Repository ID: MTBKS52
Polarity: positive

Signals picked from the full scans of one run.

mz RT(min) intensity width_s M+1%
659.375 10.51 2.3e1 9 -
137.969 10.52 4.1e0 5 -
101.515 10.52 3.0e0 5 -
137.998 10.52 3.0e0 3 -
310.245 10.52 2.0e0 4 -
199.983 10.53 8.1e0 5 -
114.973 10.54 5.1e0 4 -
146.981 10.54 3.0e0 4 -
116.977 10.54 3.0e0 5 -
117.957 10.55 1.0e1 9 -
142.989 10.55 5.1e0 4 -
139.986 10.56 3.0e1 8 -
282.900 10.56 6.1e0 4 -
147.975 10.56 4.1e0 4 -
113.519 10.56 2.0e0 5 -
111.525 10.57 2.0e1 8 -
125.960 10.57 5.1e0 6 -
101.507 10.57 5.1e0 3 -
102.134 10.58 6.1e0 4 -
113.016 10.59 1.3e1 13 -
100.012 10.59 8.1e0 5 -
102.513 10.59 4.1e0 4 -
187.961 10.60 3.0e0 5 -
131.967 10.60 2.0e0 3 -
731.295 10.60 1.5e1 5 -
138.977 10.60 6.1e0 5 -
140.954 10.60 4.1e0 3 -
112.563 10.60 2.0e0 5 -
101.012 10.61 5.0e0 4 -
146.972 10.61 2.0e0 4 -
730.283 10.62 3.2e1 4 -
158.006 10.62 1.3e1 6 -
114.021 10.62 4.1e0 4 -
137.991 10.65 6.1e0 4 -
522.256 10.65 3.0e0 5 -
699.354 10.65 2.6e1 6 -
184.989 10.65 2.2e1 3 -
146.978 10.65 4.1e0 5 -
730.294 10.66 3.1e1 3 -
130.968 10.66 2.6e1 11 -
182.966 10.66 1.3e1 4 -
102.033 10.66 6.2e0 7 -
102.127 10.66 3.0e0 6 -
113.018 10.67 1.3e1 10 -
659.360 10.67 5.1e0 3 -
129.957 10.67 4.1e0 2 -
109.523 10.67 3.0e0 3 -
143.964 10.68 1.7e1 6 -
101.962 10.68 4.1e0 3 -
111.520 10.69 2.1e1 25 -
114.974 10.69 1.1e1 6 -
130.009 10.72 9.4e0 6 -
112.954 10.72 7.1e0 6 -
185.990 10.72 5.1e0 4 -
143.000 10.72 5.0e0 7 -
660.325 10.73 5.1e0 3 -
109.023 10.73 4.1e0 4 -
731.293 10.74 1.2e1 8 -
139.016 10.74 6.1e0 4 -
101.504 10.74 6.1e0 7 -
199.978 10.74 5.1e0 4 -
125.971 10.75 5.7e0 10 -
391.275 10.75 3.0e0 5 -
354.279 10.76 1.9e1 7 -
117.962 10.76 9.1e0 3 -
176.963 10.76 3.5e0 5 -
144.981 10.76 7.1e0 4 -
694.391 10.77 2.6e1 6 -
111.985 10.77 1.6e1 10 -
487.119 10.77 2.0e0 7 -
700.349 10.78 9.1e0 4 56
243.212 10.78 6.1e0 2 -
187.963 10.78 5.1e0 5 -
165.994 10.79 1.2e1 7 -
497.308 10.79 8.1e0 4 -
223.992 10.81 7.1e0 3 -
100.965 10.82 5.1e0 4 -
130.011 10.82 8.6e0 6 -
142.962 10.82 6.3e0 4 -
186.961 10.84 3.5e1 7 -
111.981 10.84 1.6e1 11 -
101.007 10.84 4.1e0 7 -
128.949 10.85 2.4e1 5 -
101.011 10.85 7.1e0 8 -
110.522 10.87 7.1e0 17 -
143.962 10.87 2.2e1 4 -
113.523 10.87 3.0e0 4 -
126.961 10.88 4.3e0 6 -
154.988 10.89 1.6e1 5 -
112.519 10.89 1.4e1 8 -
117.966 10.90 9.2e0 6 -
100.012 10.90 9.0e0 10 -
287.910 10.91 4.1e0 5 -
519.328 10.92 2.3e1 8 -
139.988 10.93 3.4e1 10 -
143.040 10.93 3.0e0 3 -
130.967 10.93 3.6e1 15 -
158.003 10.94 1.8e1 2 -
114.065 10.94 2.0e0 5 -
165.988 10.95 9.1e0 4 -
577.290 10.95 9.1e0 6 -
109.518 10.95 3.0e0 5 -
166.016 10.96 3.0e0 3 -
278.227 10.97 1.7e1 6 -
126.966 10.97 6.1e0 5 -
470.235 10.97 4.1e0 3 -
128.954 10.98 2.8e1 9 -
109.107 10.98 2.0e0 3 -
115.967 10.98 2.3e1 31 -
487.257 10.98 1.9e1 5 -
112.956 10.98 1.0e1 7 -
102.131 10.98 4.1e0 5 -
156.972 11.00 1.1e1 6 -
139.988 11.02 3.3e1 3 -
186.961 11.02 3.3e1 4 -
111.985 11.03 1.5e1 3 -
171.997 11.03 7.1e0 6 -
176.965 11.03 4.1e0 4 -
112.519 11.04 1.2e1 4 -
236.971 11.05 2.4e0 3 -
184.984 11.07 2.5e1 5 -
130.970 11.07 2.3e1 15 -
101.072 11.07 8.1e0 4 -
103.967 11.07 3.0e0 3 -
165.989 11.08 7.5e0 4 -
149.030 11.08 3.0e0 6 -
112.959 11.09 9.1e0 4 -
187.951 11.09 3.0e0 5 -
638.190 11.10 4.1e0 3 -
101.512 11.11 9.1e0 3 -
101.008 11.11 3.0e0 9 -
114.072 11.11 3.0e0 4 -
479.291 11.12 1.9e1 8 -
182.978 11.12 1.5e1 5 -
110.524 11.12 6.1e0 3 -
542.324 11.12 5.1e0 3 -
186.965 11.13 2.9e1 3 -
128.951 11.13 2.5e1 3 -
101.067 11.13 7.1e0 5 -
619.284 11.13 3.0e0 6 -
111.520 11.14 2.3e1 11 -
479.312 11.14 2.1e1 5 -
581.279 11.14 7.1e0 5 -
287.638 11.14 5.1e0 4 -
115.967 11.15 2.4e1 4 -
243.882 11.15 8.1e0 5 -
109.519 11.15 5.1e0 5 -
111.522 11.15 2.3e1 22 -
278.221 11.15 8.1e0 4 -
636.221 11.15 5.1e0 5 -
563.270 11.15 2.0e0 4 -
113.019 11.16 1.4e1 11 -
140.992 11.17 1.2e1 3 -
169.977 11.17 9.1e0 4 -
102.135 11.17 3.9e0 3 -
139.989 11.18 3.4e1 20 -
109.024 11.18 5.1e0 6 -
561.277 11.19 7.3e0 4 -
102.125 11.20 3.0e0 5 -
128.953 11.20 2.6e1 16 -
184.986 11.20 2.1e1 5 -
131.968 11.21 2.3e0 6 -
242.875 11.21 2.0e0 3 -
358.818 11.22 3.0e0 4 -
413.183 11.24 2.0e0 5 -
337.278 11.25 1.3e1 6 -
130.007 11.25 6.1e0 4 -
126.958 11.25 6.1e0 4 -
101.508 11.25 6.1e0 10 -
139.039 11.25 3.0e0 4 -
140.999 11.26 1.5e1 5 -
146.982 11.26 3.0e0 5 -
184.991 11.26 2.0e1 4 20
156.963 11.26 5.9e0 5 -
145.930 11.26 5.3e0 4 -
114.978 11.27 5.1e0 4 -
151.976 11.27 3.0e0 6 -
648.205 11.27 2.0e0 5 -
110.520 11.28 7.1e0 7 -
512.412 11.28 2.0e0 6 -
154.996 11.29 1.8e1 4 -
506.260 11.29 1.0e1 5 -
258.885 11.29 9.2e0 3 -
114.020 11.29 7.1e0 4 -
110.516 11.29 4.1e0 4 -
112.964 11.30 1.0e1 8 -
470.250 11.30 7.1e0 5 -
300.988 11.30 4.8e0 5 -
469.240 11.31 3.5e1 4 -
143.963 11.31 1.7e1 3 -
461.288 11.31 2.0e0 6 -
637.198 11.31 1.1e1 5 -
512.299 11.31 2.0e0 3 -
159.970 11.32 8.1e0 4 -
112.073 11.32 3.0e0 3 -
505.254 11.33 1.3e1 5 -
497.311 11.34 7.1e0 4 -
303.878 11.34 6.1e0 4 -
141.003 11.35 1.3e1 6 -
169.977 11.35 1.1e1 3 -
102.013 11.35 3.0e0 4 -
149.956 11.36 4.1e0 4 -
338.346 11.36 3.0e0 3 -
658.177 11.36 3.0e0 5 -
100.509 11.36 3.2e1 6 -
130.970 11.36 2.3e1 7 -
112.518 11.36 1.7e1 6 -
100.011 11.36 1.3e1 8 -
293.222 11.36 6.2e0 6 -
137.997 11.36 2.0e0 5 -
102.503 11.36 2.0e0 2 -
241.892 11.37 2.1e1 7 -
580.288 11.37 1.7e1 9 -
452.250 11.39 1.6e1 5 -
561.163 11.39 5.2e0 3 -
176.982 11.39 3.0e0 3 -
607.210 11.39 2.0e0 4 -
633.200 11.40 1.6e1 6 -
117.965 11.40 1.0e1 7 -
114.973 11.40 7.1e0 3 -
110.519 11.40 4.1e0 6 -
480.292 11.41 1.1e1 5 -
163.994 11.41 5.1e0 2 -
154.988 11.42 1.8e1 8 -
110.961 11.42 3.0e0 5 -
460.264 11.42 3.0e0 5 -
113.015 11.42 1.4e1 7 -
101.075 11.42 9.1e0 8 -
102.033 11.42 4.2e0 9 -
597.305 11.43 6.1e0 3 -
606.222 11.43 3.0e0 4 -
112.080 11.44 3.0e0 6 -
101.504 11.45 4.1e0 7 -
261.223 11.46 2.0e1 6 -
336.267 11.46 1.7e1 5 -
569.244 11.46 1.6e1 4 -
543.271 11.46 4.1e0 5 -
432.270 11.46 2.0e0 5 -
617.217 11.47 6.7e0 4 -
532.343 11.47 1.7e1 7 35
156.010 11.47 2.0e0 4 -
537.312 11.48 2.6e1 5 -
137.964 11.48 6.1e0 8 -
101.010 11.48 6.1e0 3 -
169.970 11.48 5.8e0 3 -
354.268 11.49 2.0e1 6 -
159.967 11.49 1.1e1 7 -
139.023 11.49 7.1e0 3 -
546.360 11.50 1.0e1 4 -
637.196 11.50 8.1e0 5 -
184.990 11.51 2.7e1 7 -
497.320 11.51 8.1e0 5 -
337.275 11.52 2.5e1 3 -
154.993 11.52 1.7e1 2 -
355.293 11.52 7.1e0 2 -
275.218 11.52 6.1e0 4 -
245.857 11.52 4.1e0 5 -
158.003 11.53 1.1e1 4 -
114.013 11.53 5.1e0 2 -
336.254 11.53 8.1e0 4 -
113.519 11.53 3.0e0 3 -
271.053 11.53 2.0e0 4 -
108.954 11.53 2.0e0 5 -
100.016 11.54 1.0e1 3 -
112.405 11.54 4.1e0 3 -
115.966 11.55 2.1e1 6 -
111.979 11.55 1.3e1 5 -
522.291 11.56 3.3e1 6 -
114.972 11.56 5.1e0 8 -
102.094 11.56 5.1e0 6 -
126.964 11.56 4.1e0 4 -
143.962 11.57 2.6e1 14 -
145.948 11.57 1.8e1 6 -
100.962 11.57 6.1e0 6 -
597.307 11.58 1.2e1 4 -
101.509 11.58 8.1e0 4 -
241.897 11.58 1.4e1 5 -
117.965 11.58 1.1e1 5 -
130.967 11.59 2.6e1 14 -
537.306 11.59 1.5e1 3 -
128.032 11.59 2.0e0 5 -
354.280 11.60 1.1e1 2 -
110.522 11.60 6.9e0 4 -
102.132 11.60 6.1e0 4 -
125.968 11.60 5.1e0 4 -
204.975 11.60 5.1e0 3 -
149.987 11.60 4.1e0 4 -
100.013 11.61 1.0e1 4 -
167.996 11.61 5.1e0 5 -
109.519 11.61 4.1e0 4 -
154.990 11.62 1.3e1 4 -
169.981 11.62 1.2e1 4 -
366.388 11.62 4.1e0 5 -
460.293 11.62 4.1e0 4 -
181.981 11.63 3.0e0 4 -
487.240 11.64 2.6e1 4 -
579.292 11.64 2.2e1 8 -
102.129 11.64 1.0e1 6 -
158.006 11.64 1.6e1 6 -
102.505 11.64 3.0e0 2 -
580.279 11.65 1.1e1 8 -
223.988 11.65 9.1e0 4 -
153.991 11.66 7.1e0 4 -
111.522 11.67 3.2e1 23 -
488.248 11.67 8.1e0 7 -
101.072 11.68 1.2e1 7 -
280.240 11.68 9.1e0 4 -
412.205 11.69 7.1e0 4 -
110.522 11.69 7.1e0 3 -
130.013 11.69 6.1e0 3 -
553.251 11.69 3.0e0 3 -
163.988 11.70 7.0e0 5 -
204.134 11.70 4.1e0 4 -
101.510 11.71 9.1e0 8 -
184.991 11.73 2.7e1 5 -
112.963 11.74 1.1e1 5 -
256.935 11.74 4.1e0 4 -
633.248 11.74 4.1e0 4 -
100.013 11.75 9.8e0 3 -
145.929 11.75 5.1e0 8 -
113.968 11.75 3.7e1 10 -
184.987 11.75 3.0e1 14 -
597.324 11.75 8.1e0 3 -
102.127 11.75 6.1e0 2 -
125.962 11.75 5.8e0 5 -
208.943 11.76 4.1e0 4 -
279.233 11.77 2.7e1 7 -
144.984 11.77 6.1e0 6 -
139.018 11.78 3.0e0 5 -
113.017 11.79 2.4e1 10 -
112.086 11.80 4.1e0 3 -
116.973 11.80 4.1e0 4 -
115.969 11.81 2.2e1 5 -
171.995 11.81 9.1e0 3 -
101.073 11.81 8.1e0 4 -
101.505 11.81 7.1e0 3 -
159.965 11.83 9.1e0 7 -
100.012 11.84 1.1e1 6 -
248.892 11.84 2.0e0 5 -
143.963 11.85 2.8e1 8 -
101.011 11.85 9.0e0 4 -
128.953 11.86 2.3e1 33 -
114.016 11.86 5.1e0 5 -
497.310 11.86 3.0e0 3 -
102.032 11.86 5.1e0 5 -
111.984 11.87 8.1e0 6 -
126.967 11.87 5.1e0 3 -
313.901 11.89 6.1e0 5 -
528.406 11.90 2.5e1 5 -
145.950 11.91 1.6e1 4 -
423.330 11.91 2.1e1 6 -
358.263 11.91 1.0e1 5 -
101.513 11.91 6.1e0 5 -
445.317 11.92 2.4e1 5 42
223.987 11.92 8.9e0 6 -
138.977 11.92 6.1e0 6 -
379.309 11.93 3.4e1 11 -
445.309 11.93 3.3e1 5 -
410.347 11.93 3.2e1 6 -
522.288 11.93 2.1e1 9 -
402.297 11.93 2.0e1 6 -
440.365 11.94 3.6e1 15 -
114.967 11.94 5.1e0 8 -
482.398 11.94 5.1e0 3 -
102.039 11.94 4.1e0 8 -
366.330 11.95 3.7e1 9 -
101.010 11.95 6.1e0 4 -
186.963 11.96 3.2e1 7 -
258.907 11.96 7.1e0 4 -
102.512 11.96 5.1e0 7 -
393.314 11.97 6.1e0 4 -
207.024 11.97 3.0e0 5 -
143.965 11.99 3.7e1 9 -
126.971 11.99 5.1e0 4 -
145.925 11.99 4.1e0 3 -
600.517 11.99 2.0e0 5 -
380.340 12.00 3.6e1 7 -
140.996 12.00 2.3e1 5 -
485.388 12.00 1.0e1 4 -
371.283 12.01 1.4e1 6 -
101.508 12.01 5.1e0 6 -
424.369 12.02 2.5e1 5 -
130.967 12.02 1.7e1 9 -
165.992 12.02 1.4e1 4 -
438.377 12.02 5.1e0 6 -
393.330 12.03 1.0e1 4 -
158.001 12.03 9.1e0 4 -
416.304 12.03 5.1e0 4 -
102.129 12.03 5.1e0 4 -
410.352 12.04 2.6e1 4 -
101.069 12.04 1.1e1 3 -
184.986 12.05 3.0e1 5 -
164.010 12.05 4.1e0 4 -
182.189 12.06 5.1e0 3 -
111.629 12.06 3.0e0 8 -
499.451 12.07 3.0e0 4 -
203.187 12.07 2.0e0 4 -
391.274 12.08 3.0e0 4 -
176.981 12.08 2.0e0 3 -
484.396 12.08 2.0e1 2 -
